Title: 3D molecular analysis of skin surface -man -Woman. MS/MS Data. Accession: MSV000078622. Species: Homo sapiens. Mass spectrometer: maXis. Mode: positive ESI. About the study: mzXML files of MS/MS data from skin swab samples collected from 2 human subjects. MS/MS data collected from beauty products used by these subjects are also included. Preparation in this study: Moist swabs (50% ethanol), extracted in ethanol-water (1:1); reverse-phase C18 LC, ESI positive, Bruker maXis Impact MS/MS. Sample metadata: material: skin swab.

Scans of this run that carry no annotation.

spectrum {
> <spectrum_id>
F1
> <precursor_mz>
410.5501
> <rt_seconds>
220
#m/z (Th)	Abund
403.238	1.00
408.879	0.98
317.117	0.90
392.934	0.65
130.112	0.59
254.152	0.56
353.102	0.56
232.128	0.52
221.134	0.51
375.219	0.48
270.885	0.47
161.064	0.46
188.096	0.45
391.200	0.45
218.102	0.43
267.118	0.43
349.115	0.42
231.126	0.41
121.068	0.40
377.267	0.40
393.400	0.40
343.331	0.39
350.072	0.39
378.141	0.37
273.051	0.36
298.159	0.36
270.139	0.34
}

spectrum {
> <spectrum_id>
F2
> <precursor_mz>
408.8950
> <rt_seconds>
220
#m/z (Th)	Abund
407.207	1.00
401.214	0.88
133.089	0.86
144.077	0.83
102.069	0.81
337.190	0.81
402.890	0.81
388.195	0.80
188.104	0.78
395.902	0.78
243.144	0.75
403.226	0.74
136.086	0.70
351.188	0.70
135.043	0.62
383.220	0.62
250.155	0.61
276.154	0.59
221.083	0.57
228.125	0.57
350.150	0.57
107.049	0.55
348.788	0.54
}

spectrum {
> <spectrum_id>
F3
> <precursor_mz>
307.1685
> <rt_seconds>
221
#m/z (Th)	Abund
307.165	1.00
179.029	0.65
107.053	0.62
165.128	0.55
132.051	0.51
243.166	0.51
247.136	0.49
151.012	0.48
291.088	0.48
105.069	0.46
188.118	0.46
109.103	0.45
266.085	0.44
242.878	0.43
137.063	0.41
305.166	0.41
131.049	0.38
185.865	0.33
222.872	0.33
173.101	0.32
289.159	0.32
270.194	0.27
305.266	0.14
}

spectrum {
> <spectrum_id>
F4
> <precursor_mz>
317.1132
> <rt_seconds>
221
#m/z (Th)	Abund
317.113	1.00
315.228	0.25
107.050	0.24
172.196	0.24
233.091	0.23
291.045	0.22
166.974	0.21
297.170	0.21
231.075	0.21
176.036	0.20
201.011	0.20
298.069	0.20
314.158	0.20
192.141	0.20
208.057	0.20
160.000	0.20
259.057	0.20
189.118	0.19
140.984	0.18
152.061	0.18
227.024	0.18
124.990	0.18
194.971	0.18
221.051	0.18
260.072	0.17
216.038	0.09
175.835	0.03
284.921	0.03
}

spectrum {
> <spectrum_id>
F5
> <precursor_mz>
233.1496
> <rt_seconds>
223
#m/z (Th)	Abund
233.153	1.00
174.042	0.44
101.959	0.43
92.061	0.42
214.144	0.40
149.052	0.39
185.006	0.38
205.083	0.38
192.939	0.36
231.171	0.33
166.998	0.31
194.002	0.27
231.084	0.24
117.890	0.08
}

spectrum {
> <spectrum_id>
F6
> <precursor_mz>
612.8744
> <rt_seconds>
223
#m/z (Th)	Abund
611.341	1.00
234.101	0.91
295.105	0.90
582.337	0.84
177.104	0.83
201.132	0.80
442.145	0.80
441.157	0.70
459.202	0.70
540.814	0.70
549.942	0.65
553.307	0.65
609.231	0.65
275.134	0.64
299.084	0.64
131.070	0.62
135.004	0.62
414.165	0.62
564.136	0.62
253.151	0.59
266.102	0.59
314.761	0.59
506.289	0.59
117.077	0.58
351.167	0.58
386.128	0.58
609.360	0.58
611.212	0.57
}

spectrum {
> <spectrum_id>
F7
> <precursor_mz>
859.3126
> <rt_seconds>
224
#m/z (Th)	Abund
441.150	1.00
827.256	0.24
738.121	0.23
492.061	0.23
123.044	0.19
322.091	0.19
459.091	0.19
407.028	0.19
652.239	0.19
690.021	0.19
333.164	0.18
211.112	0.18
234.086	0.17
272.082	0.17
415.767	0.17
757.034	0.17
336.916	0.16
460.991	0.16
497.116	0.16
504.236	0.16
520.933	0.15
720.012	0.15
799.418	0.15
441.208	0.15
596.902	0.15
271.144	0.14
385.112	0.14
411.053	0.14
}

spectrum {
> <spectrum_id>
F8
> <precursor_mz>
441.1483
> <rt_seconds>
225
#m/z (Th)	Abund
441.154	1.00
144.073	0.40
177.111	0.40
133.086	0.36
146.092	0.30
155.100	0.28
221.142	0.24
133.108	0.20
439.212	0.18
233.121	0.17
102.070	0.17
172.095	0.16
435.228	0.16
124.080	0.16
166.089	0.16
210.115	0.16
276.165	0.16
228.083	0.16
325.055	0.16
188.102	0.15
261.933	0.14
243.145	0.14
397.120	0.14
185.103	0.14
320.183	0.14
237.146	0.12
305.151	0.12
263.156	0.12
}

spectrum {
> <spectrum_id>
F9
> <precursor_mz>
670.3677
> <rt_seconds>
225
#m/z (Th)	Abund
670.371	1.00
667.892	0.82
668.395	0.56
254.176	0.24
659.369	0.24
667.360	0.23
614.578	0.21
608.039	0.20
226.242	0.17
209.046	0.16
632.688	0.16
518.792	0.16
384.097	0.15
659.885	0.14
398.866	0.14
508.652	0.14
668.785	0.14
586.860	0.13
108.126	0.13
153.088	0.13
253.046	0.13
437.123	0.13
536.224	0.13
133.085	0.12
223.148	0.12
249.113	0.12
251.059	0.12
256.174	0.11
}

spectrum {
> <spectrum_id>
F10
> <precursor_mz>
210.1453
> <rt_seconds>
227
#m/z (Th)	Abund
210.148	1.00
157.023	0.30
145.104	0.28
121.103	0.26
177.052	0.26
151.068	0.25
181.123	0.24
168.968	0.22
171.901	0.21
164.119	0.20
171.135	0.20
191.100	0.20
181.083	0.20
163.111	0.19
151.100	0.17
195.123	0.17
105.069	0.16
170.010	0.16
169.979	0.16
191.923	0.14
148.933	0.12
}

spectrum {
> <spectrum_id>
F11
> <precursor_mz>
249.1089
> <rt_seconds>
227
#m/z (Th)	Abund
249.108	1.00
195.900	0.32
155.985	0.30
202.090	0.29
144.058	0.24
173.080	0.24
189.023	0.23
227.093	0.21
210.152	0.17
134.935	0.16
233.151	0.14
231.056	0.13
137.154	0.11
194.027	0.09
193.952	0.08
236.929	0.03
}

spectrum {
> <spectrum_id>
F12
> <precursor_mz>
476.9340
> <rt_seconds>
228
#m/z (Th)	Abund
133.085	1.00
323.840	0.99
210.120	0.79
166.086	0.74
461.221	0.70
475.247	0.60
221.137	0.55
419.011	0.55
324.184	0.54
265.138	0.52
474.106	0.51
199.779	0.50
309.169	0.48
239.010	0.47
408.237	0.46
474.956	0.46
276.174	0.45
309.319	0.44
248.787	0.43
473.855	0.43
469.274	0.42
474.929	0.42
232.134	0.41
363.977	0.41
418.954	0.41
349.178	0.40
375.151	0.40
}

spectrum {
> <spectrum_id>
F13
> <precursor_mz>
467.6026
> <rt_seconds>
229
#m/z (Th)	Abund
221.134	1.00
133.087	0.84
177.117	0.72
465.240	0.62
331.199	0.56
219.120	0.46
134.090	0.44
465.274	0.44
214.126	0.43
460.939	0.42
452.954	0.41
188.108	0.40
301.847	0.40
209.109	0.38
257.811	0.38
462.290	0.37
398.250	0.36
210.111	0.35
454.930	0.35
213.789	0.34
244.154	0.34
146.091	0.34
265.164	0.34
243.147	0.33
309.211	0.32
359.178	0.32
135.025	0.31
315.132	0.31
}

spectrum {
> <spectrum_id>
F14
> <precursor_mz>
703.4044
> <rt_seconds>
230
#m/z (Th)	Abund
703.409	1.00
181.050	0.51
507.261	0.32
577.095	0.30
659.869	0.30
351.167	0.29
523.603	0.29
310.167	0.27
701.434	0.27
661.194	0.27
345.126	0.26
355.180	0.26
419.247	0.26
397.238	0.25
626.954	0.25
699.794	0.25
317.195	0.25
692.715	0.25
462.170	0.24
593.217	0.24
649.233	0.24
697.627	0.23
347.129	0.23
477.227	0.23
548.319	0.23
570.716	0.23
356.126	0.22
258.073	0.21
}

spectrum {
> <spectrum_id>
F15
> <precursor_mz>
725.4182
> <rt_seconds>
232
#m/z (Th)	Abund
133.083	1.00
725.423	0.95
722.934	0.62
337.753	0.56
597.709	0.54
722.262	0.50
609.694	0.48
343.136	0.47
181.053	0.46
574.249	0.45
611.331	0.45
391.164	0.44
419.219	0.44
631.642	0.44
254.137	0.43
675.187	0.43
699.226	0.43
234.161	0.42
291.156	0.42
305.078	0.42
395.226	0.42
293.112	0.41
397.167	0.41
387.212	0.40
709.398	0.40
711.392	0.40
414.202	0.39
723.225	0.39
}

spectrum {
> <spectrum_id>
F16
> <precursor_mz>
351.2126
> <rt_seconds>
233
#m/z (Th)	Abund
351.214	1.00
349.164	0.17
211.133	0.13
333.202	0.13
265.135	0.12
335.238	0.11
158.915	0.11
349.204	0.11
306.167	0.10
242.971	0.09
269.907	0.09
349.004	0.09
170.108	0.08
183.094	0.08
284.058	0.08
173.091	0.07
287.011	0.07
307.112	0.07
261.110	0.07
341.211	0.07
177.112	0.07
219.003	0.06
327.154	0.06
202.857	0.06
326.050	0.06
309.159	0.05
303.679	0.03
223.139	0.01
}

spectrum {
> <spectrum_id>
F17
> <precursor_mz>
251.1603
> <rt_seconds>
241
#m/z (Th)	Abund
251.163	1.00
249.140	0.44
167.868	0.33
176.015	0.32
105.069	0.29
206.005	0.25
190.067	0.23
249.111	0.22
197.122	0.21
178.966	0.19
233.133	0.15
232.074	0.07
190.048	0.07
235.116	0.03
}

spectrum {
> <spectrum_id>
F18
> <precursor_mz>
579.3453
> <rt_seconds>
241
#m/z (Th)	Abund
353.237	1.00
579.340	0.97
221.138	0.94
199.123	0.62
121.070	0.57
256.158	0.57
243.154	0.56
465.291	0.56
146.089	0.54
190.124	0.54
559.344	0.54
577.321	0.53
324.130	0.52
463.292	0.52
529.329	0.52
310.139	0.51
225.154	0.49
447.141	0.49
577.308	0.49
217.087	0.48
339.192	0.48
295.088	0.47
513.763	0.47
124.073	0.46
506.303	0.46
371.215	0.45
547.318	0.45
251.037	0.44
}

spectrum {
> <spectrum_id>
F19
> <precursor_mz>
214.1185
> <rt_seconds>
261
#m/z (Th)	Abund
214.120	1.00
94.006	0.44
117.057	0.43
126.972	0.37
119.038	0.35
125.991	0.27
131.932	0.25
149.133	0.25
120.008	0.23
198.219	0.18
}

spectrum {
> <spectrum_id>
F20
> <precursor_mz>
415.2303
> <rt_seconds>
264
#m/z (Th)	Abund
415.233	1.00
351.175	0.19
191.071	0.18
309.159	0.18
286.135	0.18
136.081	0.17
397.139	0.16
227.133	0.16
181.059	0.15
413.263	0.15
161.074	0.15
356.212	0.15
295.231	0.15
320.112	0.14
340.087	0.14
201.109	0.14
295.040	0.14
332.115	0.13
373.800	0.13
381.224	0.13
151.037	0.12
263.088	0.12
329.191	0.12
399.136	0.12
235.094	0.12
363.237	0.12
387.012	0.12
261.132	0.11
}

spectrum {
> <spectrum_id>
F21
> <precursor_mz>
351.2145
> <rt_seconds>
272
#m/z (Th)	Abund
351.212	1.00
261.068	0.69
289.007	0.69
335.227	0.63
349.138	0.62
299.160	0.60
291.115	0.59
123.042	0.57
171.135	0.48
210.135	0.47
294.029	0.47
283.857	0.43
334.226	0.32
319.258	0.20
349.205	0.19
}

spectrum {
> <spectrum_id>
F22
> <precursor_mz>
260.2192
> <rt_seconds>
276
#m/z (Th)	Abund
260.219	1.00
237.158	0.54
147.069	0.52
219.940	0.52
106.089	0.48
115.057	0.47
221.013	0.47
199.172	0.45
156.050	0.44
212.975	0.43
154.953	0.39
176.829	0.38
171.008	0.35
258.252	0.33
209.046	0.17
}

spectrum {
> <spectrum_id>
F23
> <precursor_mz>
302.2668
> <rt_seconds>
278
#m/z (Th)	Abund
266.250	1.00
236.241	0.32
267.245	0.30
208.954	0.27
213.065	0.26
123.120	0.24
246.948	0.24
155.065	0.23
267.254	0.22
129.052	0.21
239.063	0.20
248.235	0.20
270.931	0.20
285.150	0.20
183.175	0.20
229.031	0.19
249.221	0.18
170.064	0.17
172.092	0.17
284.266	0.17
228.881	0.17
171.094	0.16
237.232	0.16
246.214	0.16
222.228	0.15
264.222	0.14
265.245	0.14
266.147	0.13
}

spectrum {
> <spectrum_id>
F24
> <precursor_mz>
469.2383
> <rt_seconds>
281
#m/z (Th)	Abund
469.237	1.00
262.107	0.69
333.186	0.61
240.230	0.44
340.697	0.44
433.303	0.42
180.064	0.41
316.257	0.39
314.197	0.37
432.260	0.37
146.076	0.36
303.214	0.36
249.023	0.35
271.039	0.35
293.156	0.32
304.171	0.32
425.177	0.31
328.714	0.30
403.114	0.30
467.241	0.30
219.020	0.29
345.969	0.29
383.181	0.29
422.166	0.29
453.246	0.28
279.159	0.28
344.808	0.28
397.274	0.25
}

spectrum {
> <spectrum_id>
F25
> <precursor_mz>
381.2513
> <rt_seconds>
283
#m/z (Th)	Abund
381.249	1.00
351.743	0.23
338.188	0.22
249.155	0.21
343.212	0.21
121.105	0.18
323.244	0.18
151.036	0.18
379.283	0.18
278.185	0.17
363.301	0.17
235.830	0.16
363.254	0.16
131.061	0.16
176.215	0.16
254.123	0.16
347.266	0.16
335.215	0.14
362.175	0.14
379.163	0.14
342.255	0.14
185.144	0.14
317.213	0.11
379.252	0.10
269.220	0.09
324.653	0.08
337.837	0.07
234.874	0.05
}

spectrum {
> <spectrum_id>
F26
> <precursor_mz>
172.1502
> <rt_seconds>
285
#m/z (Th)	Abund
131.976	1.00
133.066	0.87
128.989	0.78
156.149	0.77
101.081	0.75
133.085	0.75
128.107	0.67
132.001	0.65
170.171	0.30
131.033	0.25
}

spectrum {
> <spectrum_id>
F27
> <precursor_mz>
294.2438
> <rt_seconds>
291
#m/z (Th)	Abund
160.134	1.00
111.083	0.62
200.048	0.59
161.125	0.55
97.101	0.52
243.008	0.51
161.140	0.49
275.127	0.48
162.129	0.42
203.056	0.41
146.062	0.38
161.132	0.37
151.110	0.35
262.997	0.35
235.042	0.34
275.233	0.32
160.202	0.25
161.190	0.24
233.148	0.21
}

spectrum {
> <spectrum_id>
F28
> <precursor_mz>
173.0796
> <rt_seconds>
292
#m/z (Th)	Abund
173.078	1.00
98.977	0.22
130.017	0.22
159.007	0.18
155.064	0.17
91.935	0.15
126.056	0.14
129.987	0.12
125.101	0.11
134.071	0.06
}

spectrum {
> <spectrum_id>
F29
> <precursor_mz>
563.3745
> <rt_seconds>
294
#m/z (Th)	Abund
561.352	1.00
424.885	0.68
526.713	0.66
509.734	0.63
442.871	0.58
463.498	0.56
238.171	0.52
163.106	0.51
433.979	0.49
249.161	0.48
561.837	0.48
294.049	0.47
443.273	0.47
98.991	0.44
215.071	0.44
241.144	0.44
283.093	0.44
385.202	0.43
402.044	0.43
459.304	0.42
472.336	0.42
513.687	0.42
227.123	0.40
403.130	0.40
277.105	0.39
391.189	0.39
345.226	0.37
351.264	0.37
}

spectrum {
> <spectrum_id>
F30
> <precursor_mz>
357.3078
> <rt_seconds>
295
#m/z (Th)	Abund
254.250	1.00
255.249	0.66
148.970	0.25
275.117	0.21
142.080	0.19
202.011	0.19
340.983	0.18
357.303	0.17
291.115	0.17
175.158	0.17
355.316	0.17
133.087	0.16
291.234	0.16
295.190	0.16
264.954	0.15
190.155	0.15
257.268	0.15
355.169	0.15
185.003	0.14
271.259	0.09
160.923	0.07
256.232	0.07
325.134	0.07
254.753	0.06
258.239	0.06
254.813	0.03
}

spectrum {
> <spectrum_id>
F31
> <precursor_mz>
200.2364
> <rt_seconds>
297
#m/z (Th)	Abund
200.236	1.00
158.967	0.33
198.112	0.24
182.957	0.20
142.061	0.19
152.968	0.16
130.010	0.15
143.028	0.14
186.101	0.13
98.082	0.12
137.962	0.10
}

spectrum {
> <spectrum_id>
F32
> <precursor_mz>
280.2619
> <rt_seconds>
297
#m/z (Th)	Abund
280.262	1.00
162.099	0.64
237.091	0.64
217.201	0.60
278.179	0.58
155.087	0.55
152.007	0.53
200.980	0.50
87.972	0.48
259.036	0.48
218.158	0.47
229.007	0.46
248.242	0.42
203.147	0.41
261.065	0.40
191.998	0.39
221.040	0.39
234.189	0.39
139.123	0.34
198.993	0.33
260.168	0.21
278.720	0.13
198.774	0.07
127.860	0.05
}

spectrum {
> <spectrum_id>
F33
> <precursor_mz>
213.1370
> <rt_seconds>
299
#m/z (Th)	Abund
155.052	1.00
109.107	0.96
193.988	0.94
123.080	0.85
110.942	0.83
211.091	0.83
144.082	0.70
196.971	0.64
193.080	0.51
125.082	0.28
}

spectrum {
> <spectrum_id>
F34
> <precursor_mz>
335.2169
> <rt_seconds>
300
#m/z (Th)	Abund
335.219	1.00
333.207	0.21
240.008	0.20
214.106	0.16
291.241	0.14
209.086	0.14
304.140	0.14
167.070	0.13
197.133	0.13
210.756	0.13
171.138	0.12
243.986	0.12
291.152	0.12
277.721	0.12
298.159	0.11
305.854	0.11
223.101	0.11
332.206	0.11
318.178	0.11
209.951	0.10
274.059	0.10
333.113	0.09
279.239	0.09
317.174	0.09
333.165	0.07
313.788	0.05
330.138	0.05
}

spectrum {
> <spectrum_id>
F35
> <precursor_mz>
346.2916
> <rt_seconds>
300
#m/z (Th)	Abund
346.289	1.00
227.203	0.53
302.231	0.31
252.901	0.30
289.085	0.30
242.248	0.27
228.210	0.25
152.921	0.24
240.233	0.24
241.241	0.23
187.047	0.23
283.086	0.22
123.082	0.21
192.039	0.20
286.920	0.16
307.265	0.16
239.072	0.08
275.827	0.06
}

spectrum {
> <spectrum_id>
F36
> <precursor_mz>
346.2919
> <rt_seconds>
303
#m/z (Th)	Abund
127.044	1.00
253.047	0.85
240.233	0.83
252.227	0.83
273.140	0.83
100.071	0.81
226.014	0.81
344.184	0.81
141.022	0.75
253.950	0.65
255.220	0.62
162.023	0.60
241.236	0.60
261.963	0.58
287.176	0.19
}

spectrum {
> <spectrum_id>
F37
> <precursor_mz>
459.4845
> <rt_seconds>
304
#m/z (Th)	Abund
230.248	1.00
457.234	0.18
115.057	0.18
298.128	0.18
229.143	0.17
457.378	0.16
129.985	0.15
415.199	0.15
228.285	0.15
390.170	0.15
189.946	0.14
401.701	0.14
231.250	0.14
432.165	0.14
127.073	0.13
381.889	0.13
125.095	0.13
283.083	0.13
418.050	0.12
190.091	0.12
199.130	0.12
212.238	0.10
415.247	0.10
311.199	0.10
360.152	0.09
413.255	0.09
399.216	0.09
201.084	0.08
}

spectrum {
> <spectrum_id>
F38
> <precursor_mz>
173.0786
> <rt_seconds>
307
#m/z (Th)	Abund
173.081	1.00
89.049	0.40
128.969	0.38
130.012	0.36
113.017	0.30
130.040	0.29
171.059	0.29
131.928	0.27
158.120	0.26
130.963	0.08
}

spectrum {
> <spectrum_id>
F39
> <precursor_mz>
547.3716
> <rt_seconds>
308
#m/z (Th)	Abund
545.301	1.00
545.343	0.66
526.517	0.56
320.857	0.50
234.146	0.49
527.504	0.48
308.994	0.47
354.112	0.45
266.950	0.44
315.914	0.44
544.296	0.44
279.116	0.42
371.242	0.42
531.451	0.42
447.313	0.40
161.125	0.39
343.088	0.39
366.175	0.39
515.253	0.39
350.169	0.37
508.997	0.37
512.046	0.37
245.185	0.36
529.338	0.36
397.215	0.35
259.020	0.33
293.211	0.33
487.859	0.33
}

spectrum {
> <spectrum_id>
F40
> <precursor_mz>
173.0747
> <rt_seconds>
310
#m/z (Th)	Abund
173.077	1.00
154.970	0.54
130.970	0.51
130.037	0.50
130.006	0.40
150.016	0.40
158.015	0.39
150.033	0.23
163.104	0.14
}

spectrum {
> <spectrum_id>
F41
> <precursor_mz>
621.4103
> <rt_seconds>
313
#m/z (Th)	Abund
618.829	1.00
251.129	0.98
545.527	0.88
177.114	0.86
586.866	0.82
618.369	0.81
439.411	0.79
369.018	0.77
335.901	0.75
216.012	0.74
307.119	0.70
290.891	0.68
299.904	0.68
466.442	0.68
115.076	0.65
619.299	0.63
416.924	0.60
619.380	0.58
247.812	0.54
293.218	0.53
306.728	0.53
217.049	0.51
310.153	0.49
455.907	0.47
463.151	0.47
423.189	0.46
439.273	0.44
619.111	0.44
}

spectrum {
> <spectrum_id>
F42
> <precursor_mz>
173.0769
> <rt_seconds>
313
#m/z (Th)	Abund
173.080	1.00
133.005	0.18
165.034	0.18
130.004	0.18
156.103	0.18
130.026	0.17
123.131	0.09
}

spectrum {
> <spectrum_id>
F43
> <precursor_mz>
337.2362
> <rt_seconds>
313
#m/z (Th)	Abund
335.222	1.00
337.232	0.79
171.029	0.44
302.121	0.43
227.063	0.41
270.156	0.39
287.092	0.36
295.074	0.34
322.227	0.33
125.046	0.31
301.149	0.31
266.099	0.30
291.170	0.29
323.214	0.29
242.977	0.27
293.177	0.27
335.180	0.26
270.974	0.26
289.938	0.18
133.101	0.12
297.850	0.08
}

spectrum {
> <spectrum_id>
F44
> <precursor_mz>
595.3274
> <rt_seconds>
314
#m/z (Th)	Abund
593.342	1.00
486.339	0.91
593.307	0.87
326.179	0.82
547.341	0.81
210.083	0.76
308.868	0.74
123.084	0.72
243.151	0.69
270.967	0.65
339.834	0.62
367.845	0.62
410.215	0.62
212.163	0.60
320.864	0.60
472.920	0.60
480.227	0.60
317.135	0.59
119.107	0.57
293.214	0.57
267.171	0.56
450.856	0.56
561.384	0.56
437.223	0.54
479.878	0.53
366.964	0.51
377.198	0.51
593.326	0.51
}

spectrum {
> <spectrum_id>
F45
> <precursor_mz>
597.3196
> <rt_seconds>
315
#m/z (Th)	Abund
597.322	1.00
595.334	0.46
409.223	0.25
125.095	0.24
595.474	0.23
245.138	0.22
373.169	0.22
483.285	0.22
593.402	0.21
577.167	0.19
235.125	0.18
360.179	0.18
523.676	0.18
191.923	0.18
355.177	0.18
437.331	0.18
400.912	0.17
523.280	0.17
555.093	0.16
595.566	0.16
259.033	0.16
277.098	0.16
413.210	0.15
395.278	0.15
270.908	0.14
293.207	0.14
351.175	0.14
289.125	0.13
}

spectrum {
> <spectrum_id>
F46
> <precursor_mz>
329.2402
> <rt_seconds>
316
#m/z (Th)	Abund
329.238	1.00
327.125	0.83
133.083	0.51
294.282	0.48
273.009	0.46
174.986	0.44
189.100	0.43
250.032	0.43
312.309	0.43
221.223	0.41
287.861	0.41
286.280	0.40
188.012	0.37
205.100	0.34
270.169	0.30
327.195	0.30
235.940	0.29
314.306	0.28
287.291	0.27
269.943	0.10
256.087	0.05
}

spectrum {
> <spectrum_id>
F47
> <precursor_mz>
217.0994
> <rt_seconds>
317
#m/z (Th)	Abund
158.155	1.00
197.102	0.91
150.939	0.76
202.068	0.70
165.110	0.67
176.002	0.59
}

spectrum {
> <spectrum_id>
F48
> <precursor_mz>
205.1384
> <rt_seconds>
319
#m/z (Th)	Abund
186.167	1.00
187.164	0.23
192.014	0.23
171.909	0.22
135.099	0.19
96.938	0.17
125.987	0.16
182.153	0.14
203.115	0.14
189.061	0.06
174.079	0.05
186.949	0.03
}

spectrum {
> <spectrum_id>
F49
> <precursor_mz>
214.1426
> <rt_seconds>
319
#m/z (Th)	Abund
205.143	1.00
183.098	0.96
154.097	0.94
180.032	0.94
198.110	0.87
203.053	0.87
194.896	0.85
171.091	0.59
}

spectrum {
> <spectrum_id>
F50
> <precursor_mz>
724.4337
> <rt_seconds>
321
#m/z (Th)	Abund
437.195	1.00
438.195	0.24
372.243	0.13
439.207	0.06
371.241	0.06
373.239	0.05
374.258	0.03
435.223	0.03
}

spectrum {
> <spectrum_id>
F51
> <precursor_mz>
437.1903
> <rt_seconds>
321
#m/z (Th)	Abund
437.194	1.00
371.246	0.17
372.236	0.17
164.155	0.13
393.218	0.13
407.237	0.13
372.271	0.10
249.146	0.10
434.299	0.10
394.217	0.10
262.040	0.10
227.133	0.09
232.011	0.09
316.126	0.08
387.197	0.08
404.118	0.08
117.068	0.08
165.016	0.08
356.694	0.08
399.821	0.08
435.303	0.07
310.876	0.07
383.263	0.07
256.892	0.07
428.244	0.07
293.218	0.06
410.384	0.06
103.098	0.04
}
